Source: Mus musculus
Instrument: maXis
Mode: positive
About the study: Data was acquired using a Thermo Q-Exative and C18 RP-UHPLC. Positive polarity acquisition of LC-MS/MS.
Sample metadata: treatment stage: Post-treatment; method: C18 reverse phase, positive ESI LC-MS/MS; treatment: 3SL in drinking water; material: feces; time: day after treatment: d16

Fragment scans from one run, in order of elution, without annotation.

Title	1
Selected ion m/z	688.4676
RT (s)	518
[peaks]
#1 101.100: 0.307
#2 117.055: 1.000
#3 157.126: 0.372
#4 175.126: 0.314
#5 177.114: 0.392
#6 233.170: 0.588
#7 239.176: 0.314
#8 331.206: 0.662
#9 359.207: 0.297
#10 389.212: 0.882
#11 389.248: 0.318
#12 427.230: 0.270
#13 429.277: 0.385
#14 447.259: 0.497
#15 448.267: 0.311
#16 503.274: 0.324
#17 505.294: 0.588
#18 545.360: 0.338
#19 563.333: 0.375
#20 564.340: 0.385
#21 621.381: 0.358
#22 622.396: 0.375
#23 622.435: 0.274
#24 629.747: 0.419
#25 630.102: 0.456
#26 641.092: 0.277
#27 679.422: 0.598
#28 684.785: 0.358
//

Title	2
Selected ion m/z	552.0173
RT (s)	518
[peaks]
#1 101.096: 0.240
#2 103.038: 0.226
#3 115.075: 0.311
#4 117.092: 0.197
#5 133.093: 0.206
#6 142.945: 0.191
#7 146.020: 0.226
#8 218.101: 0.189
#9 233.015: 0.206
#10 233.172: 0.194
#11 275.115: 0.346
#12 301.147: 0.194
#13 313.200: 0.220
#14 333.144: 0.288
#15 368.233: 0.197
#16 371.239: 0.317
#17 373.251: 0.317
#18 389.251: 0.477
#19 389.736: 0.197
#20 391.191: 0.337
#21 402.253: 0.203
#22 429.369: 0.220
#23 449.230: 0.214
#24 454.775: 0.228
#25 458.122: 0.203
#26 512.326: 0.231
#27 525.560: 0.203
#28 552.016: 1.000
//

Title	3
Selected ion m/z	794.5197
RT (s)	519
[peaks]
#1 79.064: 0.013
#2 103.039: 0.013
#3 108.083: 0.020
#4 115.075: 0.020
#5 117.090: 0.026
#6 157.109: 0.013
#7 175.136: 0.016
#8 205.128: 0.013
#9 233.176: 0.019
#10 302.208: 0.012
#11 313.199: 0.021
#12 347.171: 0.026
#13 405.212: 0.014
#14 447.296: 0.016
#15 463.257: 0.013
#16 521.300: 0.013
#17 618.648: 0.012
#18 637.374: 0.020
#19 695.422: 0.019
#20 737.140: 0.014
#21 765.504: 0.019
#22 766.028: 0.029
#23 768.007: 0.013
#24 791.845: 0.012
#25 792.187: 0.015
#26 792.517: 0.016
#27 792.948: 0.014
#28 794.519: 1.000
//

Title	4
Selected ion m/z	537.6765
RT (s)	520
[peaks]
#1 87.042: 0.303
#2 133.084: 0.313
#3 148.002: 0.252
#4 185.120: 0.240
#5 219.183: 0.214
#6 244.988: 0.214
#7 275.115: 0.252
#8 278.985: 0.195
#9 305.128: 0.211
#10 333.143: 0.233
#11 375.193: 0.227
#12 388.222: 0.230
#13 390.243: 0.224
#14 391.189: 0.268
#15 403.241: 0.265
#16 405.211: 0.294
#17 406.213: 0.268
#18 447.288: 0.300
#19 467.814: 0.233
#20 477.297: 0.211
#21 480.246: 0.230
#22 489.298: 0.217
#23 490.302: 0.230
#24 498.271: 0.307
#25 507.326: 0.265
#26 535.267: 0.208
#27 535.320: 0.355
#28 537.679: 1.000
//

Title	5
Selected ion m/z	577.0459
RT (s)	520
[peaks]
#1 89.065: 0.166
#2 101.058: 0.180
#3 103.077: 0.162
#4 153.043: 0.152
#5 186.123: 0.141
#6 195.116: 0.143
#7 297.238: 0.166
#8 301.139: 0.254
#9 305.161: 0.174
#10 305.204: 0.135
#11 350.295: 0.141
#12 352.232: 0.135
#13 356.209: 0.148
#14 373.220: 0.248
#15 374.244: 0.156
#16 393.206: 0.174
#17 410.759: 0.176
#18 447.285: 0.180
#19 449.239: 0.143
#20 458.306: 0.135
#21 478.318: 0.154
#22 505.324: 0.164
#23 509.298: 0.137
#24 517.177: 0.195
#25 574.400: 0.141
#26 574.584: 0.191
#27 574.679: 0.231
#28 577.043: 1.000
//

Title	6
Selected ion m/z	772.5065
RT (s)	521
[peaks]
#1 79.068: 0.008
#2 103.038: 0.010
#3 117.090: 0.015
#4 175.134: 0.009
#5 186.157: 0.008
#6 188.099: 0.008
#7 215.158: 0.009
#8 255.158: 0.010
#9 263.144: 0.011
#10 361.184: 0.019
#11 371.240: 0.009
#12 389.253: 0.008
#13 419.225: 0.013
#14 420.228: 0.013
#15 447.293: 0.016
#16 476.277: 0.008
#17 477.260: 0.011
#18 505.335: 0.013
#19 651.386: 0.009
#20 713.436: 0.008
#21 716.110: 0.008
#22 736.506: 0.010
#23 743.508: 0.018
#24 744.016: 0.014
#25 744.510: 0.010
#26 745.002: 0.014
#27 765.633: 0.008
#28 772.507: 1.000
//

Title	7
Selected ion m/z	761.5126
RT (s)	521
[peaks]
#1 50.078: 0.279
#2 103.040: 0.644
#3 115.079: 0.305
#4 117.092: 0.381
#5 157.122: 0.321
#6 205.107: 0.422
#7 233.177: 0.489
#8 240.922: 0.336
#9 303.139: 0.521
#10 331.213: 0.403
#11 361.180: 0.352
#12 371.237: 0.279
#13 419.229: 0.438
#14 459.254: 0.292
#15 477.269: 0.578
#16 506.339: 0.298
#17 535.312: 0.587
#18 563.374: 0.504
#19 634.422: 0.311
#20 651.395: 1.000
#21 709.439: 0.584
#22 710.443: 0.368
#23 728.976: 0.327
#24 757.500: 0.305
#25 757.986: 0.317
#26 758.488: 0.905
#27 759.000: 0.454
#28 760.011: 0.298
//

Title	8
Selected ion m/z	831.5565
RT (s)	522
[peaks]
#1 117.091: 0.088
#2 133.085: 0.046
#3 173.096: 0.039
#4 177.116: 0.038
#5 215.147: 0.054
#6 233.176: 0.040
#7 255.164: 0.037
#8 257.156: 0.039
#9 289.168: 0.040
#10 352.001: 0.045
#11 386.780: 0.044
#12 435.227: 0.039
#13 461.280: 0.039
#14 495.757: 0.041
#15 621.425: 0.051
#16 741.483: 0.039
#17 762.531: 0.057
#18 764.904: 0.042
#19 770.495: 0.046
#20 773.102: 0.040
#21 787.038: 0.058
#22 801.403: 0.039
#23 823.541: 0.043
#24 827.512: 0.054
#25 827.614: 0.038
#26 829.014: 0.039
#27 829.548: 0.040
#28 831.555: 1.000
//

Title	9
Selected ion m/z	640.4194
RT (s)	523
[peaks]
#1 75.048: 0.055
#2 81.071: 0.058
#3 117.090: 0.087
#4 133.086: 0.075
#5 155.098: 0.061
#6 177.110: 0.087
#7 238.885: 0.065
#8 299.312: 0.056
#9 313.201: 0.061
#10 315.176: 0.058
#11 343.711: 0.062
#12 373.713: 0.058
#13 396.240: 0.060
#14 447.287: 0.121
#15 505.336: 0.101
#16 525.294: 0.054
#17 546.340: 0.059
#18 548.344: 0.058
#19 581.051: 0.053
#20 635.479: 0.062
#21 637.392: 0.061
#22 637.733: 0.082
#23 640.418: 1.000
//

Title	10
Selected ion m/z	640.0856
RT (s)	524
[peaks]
#1 85.066: 0.064
#2 108.084: 0.078
#3 115.075: 0.069
#4 117.090: 0.107
#5 133.089: 0.072
#6 162.134: 0.065
#7 186.125: 0.068
#8 204.936: 0.063
#9 308.919: 0.065
#10 362.856: 0.073
#11 375.699: 0.070
#12 389.263: 0.102
#13 427.248: 0.066
#14 447.299: 0.063
#15 454.833: 0.063
#16 455.277: 0.062
#17 459.291: 0.062
#18 497.282: 0.063
#19 505.349: 0.071
#20 525.291: 0.114
#21 567.394: 0.062
#22 580.725: 0.098
#23 597.925: 0.068
#24 621.080: 0.076
#25 621.401: 0.072
#26 638.061: 0.153
#27 638.372: 0.141
#28 640.085: 1.000
//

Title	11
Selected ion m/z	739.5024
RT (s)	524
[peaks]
#1 99.082: 0.375
#2 103.040: 0.708
#3 117.091: 0.996
#4 139.097: 0.368
#5 157.125: 0.960
#6 161.080: 0.474
#7 233.174: 0.340
#8 299.145: 0.585
#9 353.723: 0.332
#10 371.239: 0.368
#11 375.200: 1.000
#12 376.210: 0.328
#13 389.210: 0.372
#14 433.236: 0.522
#15 447.301: 0.364
#16 491.286: 0.711
#17 549.327: 0.344
#18 608.363: 0.344
#19 621.419: 0.372
#20 665.413: 0.439
#21 665.461: 0.328
#22 670.955: 0.684
#23 678.449: 0.672
#24 718.131: 0.395
#25 723.449: 0.933
#26 725.474: 0.328
#27 736.490: 0.336
#28 737.467: 0.506
//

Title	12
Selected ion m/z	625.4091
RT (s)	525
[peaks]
#1 133.088: 0.026
#2 186.963: 0.023
#3 246.932: 0.023
#4 269.940: 0.020
#5 287.947: 0.027
#6 289.944: 0.026
#7 331.959: 0.021
#8 351.958: 0.026
#9 371.977: 0.021
#10 393.970: 0.039
#11 413.975: 0.032
#12 455.987: 0.020
#13 457.988: 0.029
#14 475.993: 0.039
#15 477.991: 0.091
#16 540.011: 0.083
#17 541.010: 0.046
#18 542.015: 0.026
#19 558.016: 0.056
#20 622.032: 1.000
#21 622.732: 0.023
#22 623.034: 0.288
#23 623.387: 0.027
#24 625.410: 0.200
//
